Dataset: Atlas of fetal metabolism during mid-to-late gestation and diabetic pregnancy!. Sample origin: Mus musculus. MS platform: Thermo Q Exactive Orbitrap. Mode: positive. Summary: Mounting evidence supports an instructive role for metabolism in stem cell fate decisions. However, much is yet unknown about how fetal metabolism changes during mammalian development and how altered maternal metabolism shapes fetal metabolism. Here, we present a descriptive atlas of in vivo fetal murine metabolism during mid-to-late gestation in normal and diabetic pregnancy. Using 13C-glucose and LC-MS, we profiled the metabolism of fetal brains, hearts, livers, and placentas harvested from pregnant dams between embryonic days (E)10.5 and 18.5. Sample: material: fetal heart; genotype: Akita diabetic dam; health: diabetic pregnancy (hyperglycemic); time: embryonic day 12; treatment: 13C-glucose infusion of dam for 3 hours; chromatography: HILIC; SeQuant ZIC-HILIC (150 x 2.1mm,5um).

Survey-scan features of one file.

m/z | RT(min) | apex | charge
166.1069 | 2.68 | 6.5e4 | -
148.0964 | 2.68 | 2.9e4 | -
197.0568 | 2.68 | 2.8e4 | -
213.1592 | 2.68 | 2.6e4 | -
215.1636 | 2.68 | 2.2e4 | -
174.1120 | 2.74 | 1.3e5 | -
170.0920 | 2.74 | 8.4e4 | -
138.0545 | 2.74 | 7.1e4 | -
262.0232 | 2.74 | 6.9e4 | -
380.0856 | 2.74 | 5.2e4 | -
176.1276 | 2.74 | 5.0e4 | -
210.1331 | 2.74 | 4.1e4 | -
112.0757 | 2.74 | 3.7e4 | -
124.0967 | 2.74 | 3.3e4 | -
149.0805 | 2.74 | 2.8e4 | -
193.1071 | 2.74 | 2.2e4 | -
284.3302 | 2.74 | 2.1e4 | -
144.9818 | 2.79 | 1.2e5 | -
176.0913 | 2.79 | 3.8e4 | -
212.0806 | 2.79 | 2.7e4 | -
124.0392 | 2.84 | 1.3e5 | -
304.2988 | 2.84 | 8.8e4 | -
146.0266 | 2.84 | 7.7e4 | -
139.0498 | 2.84 | 6.9e4 | -
158.0808 | 2.84 | 6.1e4 | -
219.1333 | 2.84 | 5.5e4 | -
212.1768 | 2.84 | 3.5e4 | -
269.1602 | 2.84 | 2.4e4 | -
173.0805 | 2.84 | 2.1e4 | -
252.1083 | 2.89 | 3.9e4 | -
211.1436 | 2.89 | 3.0e4 | -
150.0546 | 2.89 | 2.4e4 | -
219.0179 | 2.89 | 2.3e4 | -
805.5530 | 2.89 | 2.1e4 | -
170.0807 | 2.94 | 1.4e5 | -
162.1484 | 2.94 | 5.8e4 | -
282.3352 | 2.94 | 5.4e4 | -
282.2475 | 2.94 | 4.5e4 | -
286.1023 | 2.94 | 4.1e4 | -
216.0658 | 2.94 | 2.6e4 | -
186.0756 | 2.94 | 2.4e4 | -
141.1131 | 2.94 | 2.3e4 | -
198.1120 | 2.94 | 2.2e4 | -
85.0651 | 2.94 | 2.1e4 | -
282.2248 | 2.99 | 1.6e5 | 1
282.3270 | 2.99 | 1.3e5 | -
168.0651 | 2.99 | 9.9e4 | -
280.2101 | 2.99 | 5.2e4 | -
280.3112 | 2.99 | 3.9e4 | -
731.5383 | 2.99 | 2.4e4 | -
156.0651 | 2.99 | 2.1e4 | -
388.1953 | 2.99 | 2.1e4 | -
154.0607 | 2.99 | 2.1e4 | -
231.1427 | 2.99 | 2.1e4 | -
384.3292 | 2.99 | 1.9e4 | -
140.0338 | 3.05 | 1.4e5 | -
240.1013 | 3.05 | 7.1e4 | -
148.1328 | 3.05 | 6.2e4 | -
168.1015 | 3.05 | 5.3e4 | -
282.1487 | 3.05 | 4.4e4 | -
203.1021 | 3.05 | 3.1e4 | -
401.2464 | 3.05 | 2.5e4 | -
339.6199 | 3.05 | 2.4e4 | -
122.0235 | 3.05 | 2.3e4 | -
163.0498 | 3.05 | 2.3e4 | -
236.1121 | 3.05 | 1.9e4 | -
137.0805 | 3.05 | 1.8e4 | -
151.0610 | 3.10 | 3.7e4 | -
378.0700 | 3.10 | 3.5e4 | -
309.3251 | 3.10 | 3.0e4 | -
206.0663 | 3.10 | 2.8e4 | -
520.3380 | 3.10 | 2.3e4 | -
113.0346 | 3.10 | 2.0e4 | -
130.0497 | 3.10 | 2.0e4 | -
191.1636 | 3.10 | 1.7e4 | -
312.1290 | 3.10 | 1.7e4 | -
113.0710 | 3.10 | 1.5e4 | -
276.1797 | 3.15 | 1.2e5 | -
283.1028 | 3.15 | 5.5e4 | -
261.1201 | 3.15 | 4.7e4 | -
220.2041 | 3.15 | 3.4e4 | -
220.1012 | 3.15 | 3.0e4 | -
236.0911 | 3.15 | 2.5e4 | -
165.0858 | 3.15 | 2.4e4 | -
180.1014 | 3.15 | 2.1e4 | -
245.0583 | 3.15 | 2.0e4 | -
251.1845 | 3.15 | 1.9e4 | -
196.1175 | 3.15 | 1.8e4 | -
134.0809 | 3.21 | 1.1e5 | -
220.1516 | 3.21 | 6.0e4 | -
221.1151 | 3.21 | 4.6e4 | -
220.0320 | 3.21 | 4.2e4 | -
260.1596 | 3.21 | 2.4e4 | -
185.1168 | 3.21 | 1.8e4 | -
453.1862 | 3.26 | 1.5e5 | 1
238.0927 | 3.26 | 9.4e4 | -
161.0997 | 3.26 | 4.6e4 | -
220.1616 | 3.26 | 2.8e4 | -
301.2839 | 3.26 | 2.4e4 | -
98.0232 | 3.26 | 2.2e4 | -
203.1103 | 3.26 | 2.1e4 | -
81.0451 | 3.26 | 1.8e4 | -
462.2118 | 3.26 | 1.7e4 | -
258.0730 | 3.31 | 1.0e5 | -
220.0808 | 3.31 | 7.4e4 | -
281.2942 | 3.31 | 6.0e4 | -
220.0300 | 3.31 | 5.0e4 | -
212.0119 | 3.31 | 3.7e4 | -
189.1482 | 3.31 | 1.7e4 | -
238.1794 | 3.31 | 1.6e4 | -
464.2047 | 3.36 | 7.7e4 | 1
256.0581 | 3.36 | 4.6e4 | -
128.9533 | 3.36 | 2.7e4 | -
74.0605 | 3.36 | 2.3e4 | -
246.1136 | 3.42 | 5.9e4 | -
220.1317 | 3.42 | 3.8e4 | -
264.0810 | 3.42 | 3.6e4 | -
273.1198 | 3.42 | 3.4e4 | -
220.0718 | 3.42 | 2.1e4 | -
212.0529 | 3.42 | 2.0e4 | -
272.1166 | 3.42 | 1.9e4 | -
217.0815 | 3.42 | 1.7e4 | -
147.0752 | 3.47 | 7.3e4 | -
271.1130 | 3.47 | 5.1e4 | -
269.1000 | 3.47 | 3.8e4 | -
324.0903 | 3.47 | 2.6e4 | -
446.1937 | 3.47 | 1.9e4 | -
135.0753 | 3.47 | 1.9e4 | -
486.1863 | 3.47 | 1.6e4 | -
227.1018 | 3.47 | 1.5e4 | -
257.1680 | 3.47 | 1.3e4 | -
323.1801 | 3.52 | 1.4e5 | 1
258.1076 | 3.52 | 1.1e5 | -
461.2089 | 3.52 | 8.9e4 | -
184.0964 | 3.52 | 8.3e4 | -
220.1086 | 3.52 | 6.8e4 | -
220.1558 | 3.52 | 3.8e4 | -
220.1390 | 3.52 | 2.1e4 | -
277.1831 | 3.52 | 1.9e4 | -
262.1429 | 3.52 | 1.8e4 | -
468.2421 | 3.52 | 1.6e4 | -
234.1498 | 3.52 | 1.5e4 | -
151.0862 | 3.52 | 1.4e4 | -
270.2783 | 3.52 | 1.3e4 | -
178.1070 | 3.52 | 1.3e4 | -
479.1903 | 3.58 | 1.2e5 | 1
383.2161 | 3.58 | 6.2e4 | -
248.1690 | 3.58 | 4.8e4 | -
163.0790 | 3.58 | 3.5e4 | -
182.0556 | 3.58 | 3.0e4 | -
242.1119 | 3.58 | 2.9e4 | -
235.1169 | 3.58 | 2.3e4 | -
390.2222 | 3.58 | 2.1e4 | -
179.0909 | 3.58 | 1.9e4 | -
164.0825 | 3.58 | 1.7e4 | -
250.1278 | 3.58 | 1.5e4 | -
405.1977 | 3.58 | 1.2e4 | -
416.0265 | 3.58 | 9.4e3 | -
219.1414 | 3.63 | 1.1e5 | -
212.0597 | 3.63 | 6.8e4 | -
136.0437 | 3.63 | 4.5e4 | -
192.0860 | 3.63 | 3.9e4 | -
255.1440 | 3.63 | 3.1e4 | -
446.0688 | 3.63 | 2.8e4 | -
205.1179 | 3.63 | 2.5e4 | -
175.1073 | 3.63 | 2.3e4 | -
127.0153 | 3.63 | 2.1e4 | -
136.0660 | 3.63 | 2.1e4 | -
332.1843 | 3.63 | 1.9e4 | -
99.0555 | 3.63 | 1.8e4 | -
177.0542 | 3.63 | 1.7e4 | -
193.0014 | 3.63 | 1.5e4 | -
154.0495 | 3.63 | 1.3e4 | -
107.0704 | 3.63 | 1.2e4 | -
195.0963 | 3.63 | 1.1e4 | -
114.0550 | 3.68 | 1.1e5 | -
137.0586 | 3.68 | 8.9e4 | -
355.1711 | 3.68 | 4.8e4 | -
347.1483 | 3.68 | 4.4e4 | -
220.1443 | 3.68 | 3.7e4 | -
90.0553 | 3.68 | 3.6e4 | -
165.1131 | 3.68 | 3.0e4 | -
234.9817 | 3.68 | 2.7e4 | -
168.0320 | 3.68 | 2.1e4 | -
182.1019 | 3.68 | 1.7e4 | -
213.0518 | 3.68 | 1.7e4 | -
180.0863 | 3.68 | 1.2e4 | -
300.1197 | 3.74 | 9.0e4 | -
200.1641 | 3.74 | 5.5e4 | -
228.1700 | 3.74 | 2.6e4 | -
136.0571 | 3.74 | 2.5e4 | -
246.1440 | 3.74 | 2.2e4 | -
189.0865 | 3.74 | 1.6e4 | -
209.1029 | 3.74 | 1.5e4 | -
187.0960 | 3.74 | 1.1e4 | -
220.1815 | 3.74 | 1.0e4 | -
218.1018 | 3.79 | 3.8e4 | -
462.1888 | 3.79 | 3.0e4 | -
126.0660 | 3.79 | 2.3e4 | -
333.1747 | 3.79 | 2.0e4 | -
